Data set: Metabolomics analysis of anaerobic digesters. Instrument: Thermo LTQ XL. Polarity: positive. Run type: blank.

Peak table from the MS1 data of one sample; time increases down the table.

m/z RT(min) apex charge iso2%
159.999 14.58 2.8e4 - -
166.116 14.58 1.5e4 - -
158.990 14.58 1.2e4 - -
164.114 14.59 1.2e5 - -
98.975 14.59 7.8e4 - -
102.034 14.59 3.4e4 - -
164.122 14.59 3.2e4 - -
326.067 14.59 1.6e4 - -
187.945 14.59 1.3e4 - -
181.025 14.59 1.1e4 - -
289.112 14.59 8.6e3 - -
200.018 14.61 8.6e4 - -
286.120 14.61 3.2e4 - -
286.107 14.61 3.0e4 - -
130.156 14.61 2.3e4 - -
219.022 14.61 1.9e4 - -
158.999 14.61 1.9e4 - -
219.013 14.61 1.8e4 - -
168.459 14.61 1.4e4 - -
415.957 14.61 1.3e4 - -
186.043 14.61 1.3e4 - -
153.520 14.61 1.1e4 - -
197.956 14.61 1.1e4 - -
137.890 14.61 8.1e3 - -
200.028 14.62 4.6e4 - -
307.488 14.62 2.3e4 - -
162.989 14.62 1.7e4 - -
147.112 14.62 1.5e4 - -
139.987 14.62 1.2e4 - -
77.004 14.62 1.2e4 - -
170.128 14.62 1.1e4 - -
201.072 14.62 1.1e4 - -
200.009 14.62 1.1e4 - -
81.520 14.64 7.2e4 - -
305.936 14.64 1.7e4 - -
246.955 14.64 1.5e4 - -
183.548 14.64 1.4e4 - -
98.975 14.65 9.4e4 - -
200.042 14.65 2.2e4 - -
109.479 14.65 1.6e4 - -
146.980 14.65 1.1e4 - -
355.910 14.67 2.4e4 - -
191.022 14.67 1.9e4 - -
100.112 14.67 1.5e4 - -
198.950 14.67 1.3e4 - -
301.984 14.67 1.3e4 - -
242.030 14.67 1.0e4 - -
89.071 14.67 8.9e3 - -
109.978 14.68 5.7e4 - -
196.901 14.68 2.6e4 - -
164.090 14.68 1.5e4 - -
164.130 14.68 1.3e4 - -
354.407 14.68 1.3e4 - -
267.968 14.68 1.2e4 - -
200.019 14.70 5.9e4 - -
130.993 14.70 8.9e3 - -
200.030 14.71 2.3e4 - -
167.110 14.71 1.7e4 - -
218.974 14.71 1.6e4 - -
253.954 14.71 1.5e4 - -
240.987 14.73 9.7e3 - -
268.097 14.74 5.0e4 - -
146.093 14.74 3.3e4 - -
74.097 14.74 2.0e4 - -
159.970 14.74 1.8e4 - -
241.049 14.74 1.7e4 - -
196.918 14.76 3.7e5 - -
358.900 14.76 1.4e4 - -
139.992 14.76 9.9e3 - -
166.107 14.77 3.5e5 - -
200.027 14.77 4.0e4 - -
200.033 14.77 1.8e4 - -
174.042 14.77 1.7e4 - -
170.128 14.77 1.6e4 - -
89.079 14.78 9.0e3 - -
202.499 14.80 1.3e4 - -
195.904 14.80 1.1e4 - -
246.954 14.80 9.6e3 - -
114.091 14.81 2.5e4 - -
107.031 14.81 1.6e4 - -
109.478 14.81 1.2e4 - -
256.957 14.81 8.7e3 - -
158.985 14.83 3.1e4 - -
326.068 14.83 3.1e4 - -
130.993 14.83 1.9e4 - -
164.094 14.83 1.8e4 - -
353.907 14.84 8.9e4 - -
344.167 14.84 4.8e4 - -
200.018 14.84 4.5e4 - -
164.121 14.84 3.6e4 - -
165.116 14.84 1.9e4 - -
241.024 14.84 1.9e4 - -
288.117 14.84 1.5e4 - -
258.943 14.84 1.4e4 - -
325.069 14.84 1.4e4 - -
200.004 14.84 1.1e4 - -
354.890 14.84 9.4e3 - -
195.122 14.84 8.0e3 - -
268.098 14.86 3.8e4 - -
158.986 14.86 3.0e4 - -
165.107 14.86 2.7e4 - -
286.121 14.86 2.0e4 - -
256.926 14.86 1.5e4 - -
164.126 14.86 1.5e4 - -
452.884 14.86 1.3e4 - -
162.005 14.86 1.0e4 - -
147.093 14.86 1.0e4 - -
433.403 14.86 9.7e3 - -
149.023 14.86 9.7e3 - -
205.038 14.86 9.5e3 - -
79.989 14.87 3.3e5 - -
196.905 14.87 2.0e4 - -
286.108 14.87 1.8e4 - -
335.946 14.87 1.5e4 - -
293.895 14.87 1.4e4 - -
358.900 14.87 1.3e4 - -
164.092 14.87 1.2e4 - -
185.046 14.87 1.2e4 - -
191.022 14.90 1.6e4 - -
212.005 14.90 1.2e4 - -
164.087 14.90 1.1e4 - -
88.075 14.92 3.1e5 - -
268.103 14.92 4.1e4 - -
256.932 14.92 2.4e4 - -
196.915 14.92 1.5e4 - -
176.996 14.92 1.4e4 - -
450.849 14.92 1.2e4 - -
158.153 14.92 9.1e3 - -
123.091 14.93 1.4e5 - -
305.589 14.95 1.3e4 - -
289.113 14.95 9.8e3 - -
194.903 14.95 9.0e3 - -
355.910 14.96 3.6e4 - -
146.094 14.96 2.1e4 - -
158.987 14.96 1.9e4 - -
185.021 14.96 1.4e4 - -
326.068 14.98 2.0e4 - -
350.906 14.98 1.8e4 - -
162.989 14.98 1.3e4 - -
352.906 14.99 5.1e4 - -
118.984 14.99 1.8e4 - -
433.901 14.99 1.3e4 - -
164.140 15.01 2.4e4 - -
354.408 15.01 1.6e4 - -
185.046 15.01 1.0e4 - -
89.071 15.02 1.6e4 - -
102.091 15.02 1.3e4 - -
195.918 15.03 5.1e4 - -
351.907 15.03 4.4e4 - -
146.095 15.03 2.0e4 - -
260.489 15.03 1.8e4 - -
79.989 15.05 3.6e5 - -
168.459 15.05 2.2e4 - -
124.095 15.05 1.6e4 - -
147.112 15.05 1.5e4 - -
354.560 15.05 1.4e4 - -
183.548 15.05 1.2e4 - -
412.927 15.05 1.2e4 - -
207.018 15.05 9.3e3 - -
98.965 15.05 8.9e3 - -
146.093 15.06 2.7e4 - -
142.034 15.06 9.8e3 - -
149.117 15.06 8.7e3 - -
108.478 15.08 1.7e4 - -
212.503 15.08 1.1e4 - -
89.458 15.08 9.6e3 - -
200.019 15.11 3.0e4 - -
353.559 15.11 1.0e4 - -
154.977 15.12 1.9e4 - -
118.086 15.12 1.2e4 - -
314.960 15.14 1.0e4 - -
164.116 15.15 5.2e4 - -
289.113 15.15 1.3e4 - -
198.950 15.15 9.6e3 - -
241.049 15.15 8.7e3 - -
256.933 15.17 3.3e4 - -
109.972 15.17 1.9e4 - -
195.902 15.17 1.4e4 - -
158.982 15.17 1.4e4 - -
200.029 15.17 1.3e4 - -
295.425 15.17 1.1e4 - -
139.497 15.18 1.9e4 - -
159.016 15.18 1.2e4 - -
83.060 15.18 9.6e3 - -
192.917 15.20 1.4e4 - -
135.489 15.20 1.3e4 - -
256.956 15.20 1.1e4 - -
433.904 15.20 1.0e4 - -
137.889 15.20 8.9e3 - -
247.966 15.21 9.2e4 - -
290.500 15.21 5.3e4 - -
196.915 15.21 2.3e4 - -
109.479 15.21 2.3e4 - -
275.413 15.21 2.1e4 - -
212.503 15.21 2.0e4 - -
338.929 15.21 2.0e4 - -
413.944 15.21 1.7e4 - -
282.013 15.21 1.7e4 - -
292.894 15.21 1.6e4 - -
231.519 15.21 1.5e4 - -
